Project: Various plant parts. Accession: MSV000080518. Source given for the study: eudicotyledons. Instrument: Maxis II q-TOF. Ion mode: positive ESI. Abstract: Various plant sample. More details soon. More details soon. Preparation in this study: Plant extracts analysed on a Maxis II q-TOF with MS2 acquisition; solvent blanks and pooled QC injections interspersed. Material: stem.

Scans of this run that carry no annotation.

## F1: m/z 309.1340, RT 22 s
moz <- c(130.0503, 145.0499, 85.0292, 127.0391, 292.1021, 163.0602, 180.0862, 97.0285, 131.0531, 146.0532)
ab <- c(100, 76, 31, 22, 21, 16, 11, 10, 8, 5)

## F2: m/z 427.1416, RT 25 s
moz <- c(427.1362, 425.1550, 180.0866, 153.1257, 167.0704)
ab <- c(100, 6, 1, 1, 1)

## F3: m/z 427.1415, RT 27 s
moz <- c(427.1363, 425.1566, 153.1261, 167.0723, 180.0868, 145.0488)
ab <- c(100, 8, 1, 1, 1, 1)

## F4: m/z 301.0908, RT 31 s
moz <- c(301.0872, 145.0505, 199.0591, 89.0608, 283.1728, 127.0397, 85.0280, 267.1568, 247.0789, 182.0835)
ab <- c(100, 77, 31, 19, 18, 14, 14, 14, 13, 13)

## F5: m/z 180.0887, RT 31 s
moz <- c(154.1236, 83.0498, 163.1337, 180.0869, 139.0732, 89.0620, 107.0736, 121.1010, 163.0739, 72.0794)
ab <- c(100, 59, 34, 33, 20, 16, 11, 11, 11, 11)

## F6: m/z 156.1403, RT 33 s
moz <- c(72.0826, 140.1438, 156.1392, 85.0651, 73.0887, 139.0789, 107.8849, 81.0329, 98.0994, 88.9664)
ab <- c(100, 19, 17, 8, 4, 4, 4, 3, 3, 3)

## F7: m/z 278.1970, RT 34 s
moz <- c(278.1945, 233.1343, 117.0705, 105.0706, 234.1369, 91.0554, 191.0863, 155.0861, 205.1018, 218.1094)
ab <- c(100, 43, 8, 7, 6, 6, 6, 3, 2, 2)

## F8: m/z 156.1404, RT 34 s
moz <- c(72.0820, 156.1384, 97.0688, 73.0861, 140.1467, 71.0519, 128.0685, 114.8892, 85.8719, 87.0901)
ab <- c(100, 26, 5, 5, 5, 4, 4, 2, 2, 2)

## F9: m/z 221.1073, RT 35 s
moz <- c(84.0561, 205.1488, 140.1429, 114.0894, 160.1140, 161.0956, 133.1009, 194.1202, 87.0456, 163.0730)
ab <- c(100, 97, 94, 92, 86, 86, 85, 85, 82, 79)

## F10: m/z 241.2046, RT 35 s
moz <- c(198.1471, 167.1059, 110.0575, 115.0405, 200.1262, 165.1357, 156.1470, 198.0478, 101.0669, 187.1164)
ab <- c(100, 39, 37, 37, 37, 35, 34, 33, 32, 32)

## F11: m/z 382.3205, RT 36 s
moz <- c(183.1496, 156.1391, 184.1532, 72.0816, 157.1418, 117.0919)
ab <- c(100, 18, 11, 3, 2, 1)

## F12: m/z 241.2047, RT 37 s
moz <- c(225.1504, 199.0898, 207.0506, 126.0596, 129.0704, 179.0637, 126.0752, 163.0806, 177.1298, 224.1683)
ab <- c(100, 52, 52, 44, 40, 40, 38, 37, 36, 35)

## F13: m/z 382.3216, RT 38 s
moz <- c(183.1495, 156.1383, 184.1514, 72.0830, 157.1412, 200.1790)
ab <- c(100, 19, 12, 4, 2, 2)

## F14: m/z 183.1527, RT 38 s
moz <- c(156.1392, 183.1500, 72.0824, 157.1416, 85.0655, 73.0866)
ab <- c(100, 44, 36, 8, 3, 2)

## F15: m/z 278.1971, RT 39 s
moz <- c(278.1947, 233.1345, 117.0708, 105.0704, 91.0553, 191.0868, 234.1369, 155.0863, 205.1021, 218.1093)
ab <- c(100, 42, 11, 9, 8, 7, 6, 4, 3, 3)

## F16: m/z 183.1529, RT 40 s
moz <- c(156.1394, 183.1501, 72.0824, 157.1421, 85.0655, 73.0851)
ab <- c(100, 44, 34, 9, 3, 2)

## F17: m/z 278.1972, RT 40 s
moz <- c(278.1945, 233.1343, 117.0707, 105.0706, 91.0552, 191.0861, 234.1366, 155.0862, 205.1020, 218.1098)
ab <- c(100, 42, 10, 10, 8, 7, 6, 4, 3, 2)

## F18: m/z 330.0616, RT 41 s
moz <- c(330.0572, 149.0623, 314.2703, 241.1421, 125.0973, 146.0530, 243.1550, 121.0988, 146.1239, 148.0565)
ab <- c(100, 20, 9, 6, 5, 4, 4, 4, 3, 3)

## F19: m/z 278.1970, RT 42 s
moz <- c(278.1943, 233.1341, 117.0706, 105.0706, 91.0552, 191.0863, 234.1368, 155.0861, 205.1020, 218.1095)
ab <- c(100, 42, 10, 9, 8, 7, 6, 4, 3, 2)

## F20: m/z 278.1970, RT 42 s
moz <- c(278.1946, 233.1344, 117.0706, 105.0705, 234.1364, 191.0864, 91.0552, 155.0861, 205.1018, 179.0856)
ab <- c(100, 44, 8, 8, 6, 6, 6, 4, 2, 2)

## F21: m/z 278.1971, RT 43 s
moz <- c(278.1944, 233.1344, 117.0706, 105.0706, 91.0551, 191.0863, 234.1366, 155.0860, 205.1016, 218.1094)
ab <- c(100, 44, 10, 8, 7, 7, 6, 4, 3, 3)

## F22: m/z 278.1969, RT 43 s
moz <- c(278.1946, 233.1344, 117.0707, 105.0705, 91.0551, 191.0863, 234.1364, 155.0861, 205.1021, 179.0858)
ab <- c(100, 44, 9, 8, 7, 6, 6, 4, 2, 2)

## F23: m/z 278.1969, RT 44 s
moz <- c(278.1945, 233.1343, 117.0708, 105.0705, 91.0554, 191.0866, 234.1369, 155.0862, 205.1015, 179.0861)
ab <- c(100, 43, 10, 9, 8, 7, 6, 4, 3, 2)

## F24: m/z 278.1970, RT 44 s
moz <- c(278.1942, 233.1342, 117.0705, 105.0707, 91.0552, 191.0863, 234.1366, 155.0860, 205.1012, 179.0854)
ab <- c(100, 43, 10, 9, 7, 6, 6, 4, 3, 2)

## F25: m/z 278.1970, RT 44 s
moz <- c(278.1945, 233.1344, 117.0706, 105.0707, 91.0553, 191.0863, 234.1370, 155.0863, 218.1098, 205.1022)
ab <- c(100, 43, 10, 9, 8, 7, 6, 4, 3, 2)

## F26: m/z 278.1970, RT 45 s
moz <- c(278.1941, 233.1342, 117.0706, 105.0706, 91.0552, 191.0863, 234.1367, 155.0859, 205.1017, 218.1099)
ab <- c(100, 44, 10, 9, 8, 7, 6, 4, 3, 3)

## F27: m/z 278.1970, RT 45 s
moz <- c(278.1945, 233.1345, 117.0706, 105.0706, 91.0552, 191.0865, 234.1369, 155.0859, 205.1019, 218.1100)
ab <- c(100, 44, 9, 9, 8, 7, 7, 4, 3, 3)

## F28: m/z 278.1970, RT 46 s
moz <- c(278.1944, 233.1342, 117.0707, 105.0708, 91.0553, 191.0863, 234.1364, 155.0864, 218.1101, 205.1012)
ab <- c(100, 43, 9, 9, 7, 6, 6, 4, 2, 2)

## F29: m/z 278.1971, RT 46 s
moz <- c(278.1945, 233.1344, 117.0707, 105.0706, 91.0550, 191.0863, 234.1364, 155.0863, 205.1015, 179.0859)
ab <- c(100, 44, 10, 9, 7, 7, 6, 4, 3, 2)

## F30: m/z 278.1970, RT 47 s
moz <- c(278.1944, 233.1343, 117.0707, 105.0709, 91.0552, 191.0862, 234.1366, 155.0867, 205.1019, 218.1096)
ab <- c(100, 43, 10, 9, 8, 7, 6, 4, 3, 2)

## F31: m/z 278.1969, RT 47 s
moz <- c(278.1942, 233.1341, 117.0707, 105.0705, 91.0552, 191.0867, 234.1368, 155.0856, 205.1022, 179.0855)
ab <- c(100, 41, 9, 8, 7, 7, 6, 3, 2, 2)

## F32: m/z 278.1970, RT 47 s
moz <- c(278.1943, 233.1344, 117.0705, 105.0705, 91.0552, 191.0865, 234.1364, 155.0862, 218.1100, 205.1018)
ab <- c(100, 41, 10, 9, 7, 7, 6, 4, 2, 2)

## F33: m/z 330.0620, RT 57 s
moz <- c(149.0607, 330.0588, 270.2797, 295.1964, 326.0162, 294.1794, 269.1247, 130.9972, 127.0414, 107.0873)
ab <- c(100, 91, 21, 13, 11, 10, 10, 10, 9, 9)

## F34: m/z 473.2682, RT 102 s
moz <- c(473.2635, 119.0845, 459.2125, 415.2169, 458.2341, 413.2575, 437.3330, 457.1682, 245.2650, 370.8271)
ab <- c(100, 13, 11, 11, 9, 7, 6, 6, 6, 5)

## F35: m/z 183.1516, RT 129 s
moz <- c(156.1389, 183.1488, 72.0822, 141.9606, 157.1418, 165.0965, 95.0519, 72.9358, 113.1020, 157.1819)
ab <- c(100, 32, 25, 12, 8, 6, 3, 3, 3, 3)

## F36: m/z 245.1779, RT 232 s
moz <- c(115.0392, 211.1377, 133.0456, 73.0278, 149.0992, 151.1158, 99.0486, 169.1033, 167.1058, 169.0826)
ab <- c(100, 20, 19, 10, 8, 8, 7, 7, 6, 6)

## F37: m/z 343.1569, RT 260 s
moz <- c(163.0753, 105.0344, 164.0791, 240.2311, 326.0150, 327.2042, 104.9320, 133.1031, 106.0345, 174.9947)
ab <- c(100, 16, 14, 8, 5, 3, 2, 2, 2, 2)

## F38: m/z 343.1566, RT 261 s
moz <- c(163.0748, 105.0351, 164.0809, 240.2330, 263.1716, 328.1978, 91.0579, 86.0415, 327.1945, 167.1086)
ab <- c(100, 36, 11, 10, 4, 3, 3, 3, 2, 2)

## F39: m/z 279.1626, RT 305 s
moz <- c(149.0237, 233.1318, 150.0270, 105.0671, 91.0549, 205.0856, 191.0874, 117.0697, 150.0523, 167.0361)
ab <- c(100, 14, 7, 4, 3, 3, 3, 2, 2, 2)

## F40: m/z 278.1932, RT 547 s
moz <- c(278.1894, 233.1321, 149.0236, 105.0679, 234.1356, 91.0578, 84.0795, 117.0742, 155.0865, 191.0843)
ab <- c(100, 48, 26, 9, 6, 6, 5, 4, 4, 4)

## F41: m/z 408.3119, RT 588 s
moz <- c(250.1776, 221.1757, 266.1724, 236.1635, 81.0192, 192.1339, 178.1203, 251.1820, 220.1638, 94.0271)
ab <- c(100, 41, 26, 26, 18, 12, 12, 11, 8, 8)

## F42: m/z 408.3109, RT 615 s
moz <- c(250.1792, 221.1753, 236.1607, 266.1709, 81.0193, 178.1207, 251.1795, 206.1508, 362.2998, 94.0260)
ab <- c(100, 57, 43, 33, 23, 20, 19, 14, 14, 13)

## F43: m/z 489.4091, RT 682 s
moz <- c(233.1907, 411.3581, 429.3665, 412.3629, 177.1664, 430.3772, 245.1856, 489.4070, 109.1029, 95.0852)
ab <- c(100, 94, 81, 60, 51, 47, 30, 27, 24, 21)

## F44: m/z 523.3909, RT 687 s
moz <- c(463.3544, 464.3548, 481.3675, 83.0220, 482.3681, 465.3663, 523.3932, 504.3832, 507.4257, 483.3639)
ab <- c(100, 35, 29, 24, 18, 6, 4, 3, 2, 2)

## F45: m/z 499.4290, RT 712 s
moz <- c(441.3716, 497.3606, 442.3736, 423.3659, 441.4333, 88.0790, 166.0889, 483.3341, 177.1127, 330.2481)
ab <- c(100, 25, 12, 10, 6, 5, 5, 5, 4, 3)

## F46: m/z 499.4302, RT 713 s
moz <- c(441.3713, 497.3609, 442.3724, 329.2458, 499.4371, 423.3542, 330.2483, 88.0769, 221.1485, 441.4276)
ab <- c(100, 35, 19, 12, 9, 5, 5, 5, 4, 4)

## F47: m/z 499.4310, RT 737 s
moz <- c(423.3568, 239.0930, 123.1164, 481.3732, 497.3837, 369.2279, 465.3689, 149.0570, 439.3149, 205.1157)
ab <- c(100, 48, 41, 38, 38, 35, 29, 25, 20, 18)

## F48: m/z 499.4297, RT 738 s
moz <- c(423.3710, 499.4262, 497.3808, 239.0859, 88.0760, 257.1106, 439.3462, 191.1854, 463.3470, 145.1004)
ab <- c(100, 81, 41, 36, 28, 28, 24, 22, 20, 19)

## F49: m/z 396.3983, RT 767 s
moz <- c(338.3415, 321.3162, 339.3444, 97.1019, 303.3053, 111.1180, 83.0862, 226.2160, 142.1206, 198.1865)
ab <- c(100, 16, 16, 4, 4, 3, 3, 3, 2, 2)

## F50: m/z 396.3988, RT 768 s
moz <- c(338.3419, 339.3445, 321.3160, 303.3045, 322.3178, 97.1018, 114.0906, 111.1177, 135.1178, 156.1387)
ab <- c(100, 16, 14, 5, 3, 3, 2, 2, 2, 2)

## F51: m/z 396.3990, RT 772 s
moz <- c(338.3426, 321.3150, 339.3435, 303.3042, 111.1167, 97.1006, 149.1334, 322.3166, 109.1020, 212.1995)
ab <- c(100, 16, 14, 6, 2, 2, 2, 2, 2, 2)

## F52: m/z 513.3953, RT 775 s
moz <- c(253.1024, 88.0743, 201.1560, 283.2001, 511.4129, 71.0519, 497.4070, 167.0671, 360.3208, 89.0620)
ab <- c(100, 27, 22, 21, 20, 17, 17, 16, 16, 14)

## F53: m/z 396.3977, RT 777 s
moz <- c(338.3407, 337.2710, 339.3447, 321.3139, 338.2694, 303.3011, 254.2499, 198.1888, 338.3890, 111.1154)
ab <- c(100, 16, 14, 13, 9, 4, 4, 3, 3, 3)

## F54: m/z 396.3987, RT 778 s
moz <- c(338.3409, 337.2725, 339.3421, 321.3129, 338.2736, 303.3072, 114.0915, 97.1016, 142.1243, 111.1139)
ab <- c(100, 40, 11, 7, 7, 5, 4, 3, 2, 2)

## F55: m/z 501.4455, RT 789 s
moz <- c(425.3795, 88.0752, 177.1628, 189.1705, 407.3604, 163.1501, 231.2113, 485.3606, 217.2040, 175.1456)
ab <- c(100, 56, 54, 43, 30, 28, 23, 23, 22, 21)

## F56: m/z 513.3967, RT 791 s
moz <- c(451.3745, 513.3973, 511.3329, 133.0921, 88.0749, 102.0935, 511.3623, 511.4076, 101.0768, 452.3772)
ab <- c(100, 30, 27, 19, 18, 18, 17, 16, 15, 15)

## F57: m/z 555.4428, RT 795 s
moz <- c(254.1386, 236.1278, 255.1437, 366.2650, 252.1233, 234.1126, 272.1491, 364.2522, 478.3889, 208.1322)
ab <- c(100, 19, 16, 9, 5, 5, 3, 3, 3, 3)

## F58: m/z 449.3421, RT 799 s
moz <- c(397.3834, 432.4174, 415.3908, 398.3843, 433.4189, 215.1801, 189.1687, 203.1760, 299.2738, 111.1160)
ab <- c(100, 36, 32, 31, 17, 16, 11, 9, 9, 8)

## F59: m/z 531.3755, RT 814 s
moz <- c(531.3701, 473.3178, 88.0752, 417.2593, 474.3210, 409.3814, 453.3739, 127.0739, 163.1507, 89.0884)
ab <- c(100, 48, 26, 11, 5, 4, 4, 4, 3, 3)

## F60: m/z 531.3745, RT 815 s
moz <- c(531.3710, 473.3175, 88.0761, 417.2617, 474.3245, 205.1945, 369.3123, 453.3689, 471.0738, 529.2844)
ab <- c(100, 46, 21, 11, 6, 3, 3, 3, 3, 3)
